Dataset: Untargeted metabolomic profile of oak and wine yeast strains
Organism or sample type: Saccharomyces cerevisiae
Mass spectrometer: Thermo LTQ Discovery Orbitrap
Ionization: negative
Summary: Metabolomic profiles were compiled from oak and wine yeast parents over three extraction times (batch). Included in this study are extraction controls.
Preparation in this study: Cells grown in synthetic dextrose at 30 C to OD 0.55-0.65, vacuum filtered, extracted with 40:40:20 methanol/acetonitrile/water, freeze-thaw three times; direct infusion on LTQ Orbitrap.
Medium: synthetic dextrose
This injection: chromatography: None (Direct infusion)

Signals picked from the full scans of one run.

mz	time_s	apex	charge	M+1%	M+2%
72.822	3	7.1e4	-	-	-
655.118	3	3.2e5	-	-	-
654.639	4	2.3e5	-	-	-
654.816	4	2.1e5	-	-	-
654.790	4	1.1e5	-	-	-
96.960	4	1.8e6	-	-	-
196.494	4	4.5e4	-	-	-
338.989	5	8.6e4	-	-	-
72.835	5	6.8e4	-	-	-
216.919	5	4.4e4	-	-	-
96.960	5	8.2e6	-	-	-
326.573	5	2.3e5	-	-	-
655.699	5	2.1e5	-	-	-
655.818	5	1.9e5	-	-	-
306.077	5	1.1e5	-	-	-
656.014	5	6.1e4	-	-	-
677.497	5	5.6e4	-	-	-
163.940	5	5.5e4	-	-	-
72.843	5	5.4e4	-	-	-
700.113	5	4.4e4	-	-	-
72.853	5	4.2e4	-	-	-
216.897	5	3.4e4	-	-	-
72.862	5	3.2e4	-	-	-
655.587	6	3.5e5	-	-	-
314.864	6	1.6e5	-	-	-
259.022	6	7.3e4	-	-	-
163.925	6	7.0e4	-	-	-
775.464	6	5.3e4	-	-	-
72.838	6	5.1e4	-	-	-
72.858	6	5.0e4	-	-	-
72.846	6	4.6e4	-	-	-
168.991	6	4.4e4	-	-	-
217.012	6	4.0e4	-	-	-
655.646	6	3.3e5	-	-	-
655.499	6	3.3e5	-	-	-
655.917	6	1.2e5	-	-	-
72.838	6	6.2e4	-	-	-
292.895	6	4.7e4	-	-	-
72.866	6	2.8e4	-	-	-
655.458	7	3.3e5	3	65	-
72.847	7	7.9e4	-	-	-
163.955	7	6.8e4	-	-	-
81.953	7	4.7e4	-	-	-
163.921	7	3.8e4	-	-	-
139.017	7	3.3e4	-	-	-
655.254	7	3.0e5	-	-	-
59.014	7	1.5e5	-	-	-
163.861	7	1.1e5	-	-	-
98.965	7	7.8e4	-	-	-
163.912	7	6.2e4	-	-	-
180.060	7	3.5e4	-	-	-
233.883	7	3.3e4	-	-	-
149.046	7	3.1e4	-	-	-
330.851	8	4.0e5	-	-	-
311.169	8	3.7e5	-	-	-
325.184	8	2.8e5	1	21	-
655.105	8	2.3e5	-	-	-
196.923	8	2.0e5	-	-	-
199.170	8	1.3e5	-	-	-
271.228	8	1.3e5	-	-	-
163.797	8	1.1e5	-	-	-
227.202	8	1.5e6	1	14	-
79.958	8	1.2e6	-	-	-
89.025	8	4.4e5	-	-	-
654.934	8	3.5e5	-	-	-
654.822	8	3.0e5	3	122	-
654.439	8	1.3e5	-	-	-
163.748	8	8.9e4	-	-	-
163.742	8	8.0e4	-	-	-
72.777	8	6.6e4	-	-	-
332.847	8	5.2e4	-	-	-
428.818	8	4.3e4	-	-	-
127.052	8	4.3e4	-	-	-
354.829	8	3.1e4	-	-	-
98.956	9	5.3e5	-	-	-
163.763	9	7.9e4	-	-	-
97.960	9	7.7e4	-	-	-
486.190	9	4.8e4	-	-	-
272.089	9	3.4e4	-	-	-
450.798	9	3.2e4	-	-	-
88.041	9	2.7e4	-	-	-
655.314	9	4.2e5	-	-	-
326.564	9	2.0e5	-	-	-
655.078	9	1.9e5	-	-	-
281.248	9	1.4e5	-	-	-
654.906	9	1.1e5	-	-	-
163.845	9	8.5e4	-	-	-
163.769	9	8.4e4	-	-	-
72.829	9	5.9e4	-	-	-
130.088	9	4.3e4	-	-	-
299.006	9	4.2e4	-	-	-
96.960	10	1.2e7	-	-	-
194.928	10	2.6e6	-	-	-
297.153	10	1.7e5	-	-	-
655.753	10	1.5e5	-	-	-
352.833	10	1.4e5	-	-	-
504.729	10	1.2e5	-	-	-
339.200	10	1.0e5	-	-	-
312.172	10	8.1e4	-	-	-
163.874	10	6.1e4	-	-	-
195.927	10	3.3e4	-	-	-
368.807	10	5.0e5	-	-	-
216.910	10	3.8e5	-	-	-
171.139	10	1.8e5	-	-	-
143.035	10	1.3e5	-	-	-
253.217	10	1.2e5	-	-	-
466.773	10	1.1e5	-	-	-
234.883	10	1.1e5	-	-	-
72.842	10	8.1e4	-	-	-
72.850	10	7.2e4	-	-	-
421.226	10	5.8e4	-	-	-
72.817	10	5.5e4	-	-	-
72.840	10	5.0e4	-	-	-
72.848	10	4.9e4	-	-	-
265.148	10	3.1e4	-	-	-
87.331	10	2.9e4	-	-	-
232.883	11	2.5e6	-	-	-
655.676	11	2.2e5	-	-	-
163.820	11	9.1e4	-	-	-
163.872	11	8.8e4	-	-	-
116.072	11	6.1e4	-	-	-
488.755	11	5.5e4	-	-	-
218.905	11	4.5e4	-	-	-
254.865	11	3.3e4	-	-	-
654.924	11	2.7e5	-	-	-
314.979	11	2.6e5	-	-	-
495.042	11	2.4e5	1	12	-
134.916	11	2.0e5	-	-	-
654.863	11	1.8e5	-	-	-
655.048	11	1.7e5	-	-	-
59.014	11	1.7e5	-	-	-
131.083	11	1.6e5	-	-	-
78.959	11	1.4e5	-	-	-
87.009	11	1.1e5	-	-	-
272.056	11	1.1e5	-	-	-
370.803	11	9.3e4	-	-	-
310.012	11	7.8e4	-	-	-
163.806	11	7.5e4	-	-	-
654.640	11	7.0e4	-	-	-
163.813	11	7.0e4	-	-	-
299.259	11	6.7e4	-	-	-
506.725	11	4.9e4	-	-	-
404.044	11	4.7e4	-	-	-
390.789	11	3.8e4	-	-	-
196.446	11	3.0e4	-	-	-
194.937	12	6.9e5	-	-	-
96.970	12	4.6e5	-	-	-
91.040	12	1.6e5	-	-	-
655.800	12	1.4e5	-	-	-
224.948	12	1.4e5	-	-	-
270.839	12	1.4e5	-	-	-
206.937	12	1.1e5	-	-	-
102.056	12	8.7e4	-	-	-
163.893	12	7.8e4	-	-	-
131.035	12	6.3e4	-	-	-
163.917	12	6.0e4	-	-	-
72.852	12	5.8e4	-	-	-
196.932	12	5.3e4	-	-	-
406.763	12	5.1e4	-	-	-
72.844	12	4.8e4	-	-	-
180.060	12	3.5e4	-	-	-
71.014	12	2.9e5	-	-	-
234.878	12	1.5e5	-	-	-
163.853	12	1.0e5	-	-	-
254.958	12	9.6e4	-	-	-
434.928	12	5.1e4	-	-	-
452.900	12	4.5e4	-	-	-
655.216	12	4.1e5	-	-	-
655.303	12	3.9e5	-	-	-
655.121	12	3.1e5	-	-	-
119.035	12	1.7e5	-	-	-
163.817	12	8.9e4	-	-	-
216.919	12	6.0e4	-	-	-
679.443	12	5.6e4	-	-	-
236.056	12	3.7e4	-	-	-
655.407	13	3.6e5	-	-	-
163.832	13	9.4e4	-	-	-
655.260	13	4.8e5	-	-	-
655.465	13	3.1e5	-	-	-
450.902	13	1.8e5	-	-	-
163.808	13	1.1e5	-	-	-
163.846	13	7.9e4	-	-	-
72.799	13	7.6e4	-	-	-
280.985	13	5.6e4	-	-	-
72.834	13	4.8e4	-	-	-
293.179	13	4.5e4	-	-	-
279.019	13	3.7e4	-	-	-
277.023	14	6.0e5	-	-	-
145.062	14	4.4e5	-	-	-
277.033	14	4.2e5	-	-	-
146.046	14	3.8e5	1	7	-
232.893	14	3.7e5	-	-	-
655.245	14	3.6e5	-	-	-
174.089	14	1.8e5	-	-	-
132.031	14	7.4e4	-	-	-
72.826	14	6.2e4	-	-	-
215.033	14	4.3e4	-	-	-
338.989	14	4.1e4	-	-	-
326.110	14	4.1e4	-	-	-
319.925	14	3.3e4	-	-	-
136.914	14	2.8e4	-	-	-
163.921	14	2.5e4	-	-	-
179.056	14	5.5e5	-	-	-
163.781	14	1.4e5	-	-	-
163.858	14	7.7e4	-	-	-
163.814	14	7.2e4	-	-	-
655.172	15	3.2e5	-	-	-
655.087	15	2.4e5	-	-	-
326.596	15	2.3e5	-	-	-
337.054	15	3.2e4	-	-	-
118.942	15	2.8e4	-	-	-
359.119	15	3.1e5	1	15	-
325.125	15	1.3e5	-	-	-
163.843	15	9.5e4	-	-	-
532.998	15	8.1e4	-	-	-
397.075	15	7.1e4	-	-	-
115.040	15	5.0e4	-	-	-
354.152	15	4.9e4	-	-	-
337.205	15	4.5e4	-	-	-
334.924	15	3.8e4	-	-	-
194.947	16	1.1e5	-	-	-
72.785	16	7.6e4	-	-	-
163.771	16	7.4e4	-	-	-
72.761	16	7.0e4	-	-	-
72.763	16	6.0e4	-	-	-
308.795	16	5.8e4	-	-	-
281.969	16	3.5e4	-	-	-
654.898	16	3.5e5	3	116	-
326.585	16	2.2e5	-	-	-
654.967	16	1.9e5	-	-	-
654.572	16	1.8e5	-	-	-
163.695	16	1.2e5	-	-	-
168.991	16	1.0e5	-	-	-
163.712	16	8.5e4	-	-	-
314.988	16	8.2e4	-	-	-
352.935	16	8.1e4	-	-	-
163.758	16	6.2e4	-	-	-
72.748	16	5.9e4	-	-	-
72.756	16	5.4e4	-	-	-
163.669	16	5.0e4	-	-	-
72.745	16	4.5e4	-	-	-
280.995	16	4.4e4	-	-	-
224.957	16	3.5e4	-	-	-
199.002	16	2.8e4	-	-	-
654.999	17	3.8e5	-	-	-
654.842	17	2.2e5	-	-	-
654.605	17	1.3e5	-	-	-
163.691	17	9.9e4	-	-	-
158.970	17	9.6e4	-	-	-
72.746	17	7.7e4	-	-	-
163.672	17	7.5e4	-	-	-
163.766	17	6.5e4	-	-	-
72.744	17	6.3e4	-	-	-
72.767	17	5.8e4	-	-	-
72.753	17	5.8e4	-	-	-
183.018	17	5.8e4	-	-	-
270.849	17	5.4e4	-	-	-
163.661	17	4.8e4	-	-	-
261.002	17	4.4e4	-	-	-
212.044	17	4.0e4	-	-	-
81.647	17	3.1e4	-	-	-
163.703	17	8.9e4	-	-	-
244.893	17	5.3e4	-	-	-
254.968	17	3.9e4	-	-	-
154.062	17	3.0e4	-	-	-
367.105	18	3.3e5	1	14	-
654.497	18	1.6e5	-	-	-
156.991	18	1.1e5	-	-	-
217.012	18	9.9e4	-	-	-
163.708	18	9.8e4	-	-	-
72.750	18	6.6e4	-	-	-
654.321	18	6.5e4	-	-	-
163.698	18	6.0e4	-	-	-
163.665	18	5.2e4	-	-	-
173.105	18	4.0e4	-	-	-
97.030	18	3.7e4	-	-	-
163.629	18	8.7e4	-	-	-
163.647	18	7.3e4	-	-	-
163.685	18	7.2e4	-	-	-
163.656	18	7.1e4	-	-	-
72.738	18	6.7e4	-	-	-
163.616	18	6.6e4	-	-	-
184.002	18	6.3e4	-	-	-
72.731	18	6.3e4	-	-	-
72.722	18	5.9e4	-	-	-
232.902	18	5.7e4	-	-	-
272.828	18	5.5e4	-	-	-
163.636	18	5.5e4	-	-	-
72.743	18	5.1e4	-	-	-
72.725	18	4.6e4	-	-	-
190.882	18	4.5e4	-	-	-
72.729	18	4.4e4	-	-	-
308.198	18	2.5e4	-	-	-
366.109	19	7.4e4	-	-	-
163.611	19	7.3e4	-	-	-
163.643	19	5.7e4	-	-	-
72.752	19	4.8e4	-	-	-
72.718	19	4.3e4	-	-	-
72.716	19	4.2e4	-	-	-
655.312	19	1.6e5	-	-	-
163.721	19	8.0e4	-	-	-
163.733	19	4.5e4	-	-	-
654.695	20	1.7e5	-	-	-
654.542	20	1.3e5	-	-	-
655.277	20	8.5e4	-	-	-
72.774	20	6.9e4	-	-	-
196.962	20	6.6e4	-	-	-
163.803	20	6.1e4	-	-	-
170.970	20	3.9e4	-	-	-
118.051	20	3.6e4	-	-	-
654.911	20	3.1e5	-	-	-
115.017	20	1.3e5	-	-	-
163.786	20	9.3e4	-	-	-
72.766	20	7.4e4	-	-	-
336.817	20	6.6e4	-	-	-
72.788	20	5.3e4	-	-	-
72.711	20	3.0e4	-	-	-
163.751	21	1.0e5	-	-	-
326.569	21	1.0e5	-	-	-
163.775	21	7.8e4	-	-	-
72.777	21	5.9e4	-	-	-
232.929	21	4.8e4	-	-	-
72.763	21	4.7e4	-	-	-
654.873	21	3.5e5	-	-	-
654.931	21	3.2e5	-	-	-
72.781	21	8.0e4	-	-	-
72.780	21	6.3e4	-	-	-
72.777	21	5.2e4	-	-	-
236.861	22	2.2e5	-	-	-
157.064	22	1.8e5	-	-	-
198.905	22	1.2e5	-	-	-
160.949	22	9.0e4	-	-	-
655.510	22	7.8e4	-	-	-
163.743	22	7.4e4	-	-	-
163.826	22	6.2e4	-	-	-
654.710	22	3.2e5	-	-	-
655.152	22	2.5e5	-	-	-
159.007	22	1.6e5	-	-	-
116.960	22	6.3e4	-	-	-
163.676	22	5.9e4	-	-	-
238.859	22	5.6e4	-	-	-
72.739	22	5.1e4	-	-	-
272.838	22	5.0e4	-	-	-
115.077	22	3.5e4	-	-	-
190.892	22	3.3e4	-	-	-
182.931	22	3.3e4	-	-	-
654.636	23	7.8e4	-	-	-
655.763	23	3.1e5	-	-	-
655.406	23	3.0e5	-	-	-
655.607	23	1.7e5	-	-	-
655.531	23	1.1e5	-	-	-
163.884	23	7.2e4	-	-	-
163.829	23	6.2e4	-	-	-
234.872	23	3.3e4	-	-	-
655.361	24	3.2e5	-	-	-
655.582	24	1.2e5	-	-	-
163.856	24	8.7e4	-	-	-
163.841	24	8.3e4	-	-	-
163.865	24	6.3e4	-	-	-
72.833	24	6.0e4	-	-	-
163.873	24	5.8e4	-	-	-
201.135	24	4.3e4	-	-	-
154.916	24	4.2e4	-	-	-
357.202	24	2.8e4	-	-	-
326.588	24	1.9e5	-	-	-
72.770	24	8.2e4	-	-	-
72.771	24	5.0e4	-	-	-
654.963	25	4.4e5	2	72	-
72.790	25	7.5e4	-	-	-
72.783	25	6.7e4	-	-	-
163.846	25	6.1e4	-	-	-
99.043	25	2.4e4	-	-	-
654.734	25	1.0e5	-	-	-
321.158	25	3.4e4	-	-	-
220.887	26	1.1e5	-	-	-
163.812	26	1.0e5	-	-	-
72.804	26	7.9e4	-	-	-
72.764	26	4.3e4	-	-	-
655.186	26	4.0e5	-	-	-
655.296	26	3.6e5	-	-	-
72.788	26	9.2e4	-	-	-
72.821	26	7.0e4	-	-	-
72.820	26	6.1e4	-	-	-
486.192	26	4.4e4	-	-	-
700.119	26	4.2e4	-	-	-
654.772	27	2.2e5	-	-	-
163.768	27	7.0e4	-	-	-
163.718	27	6.5e4	-	-	-
72.775	27	4.7e4	-	-	-
97.030	27	2.9e4	-	-	-
654.838	27	4.5e5	-	-	-
654.882	27	2.9e5	-	-	-
654.653	27	1.4e5	-	-	-
163.705	27	9.4e4	-	-	-
72.759	27	7.1e4	-	-	-
72.762	27	6.5e4	-	-	-
163.712	27	4.3e4	-	-	-
72.758	27	4.2e4	-	-	-
72.749	27	3.3e4	-	-	-
163.782	27	7.1e4	-	-	-
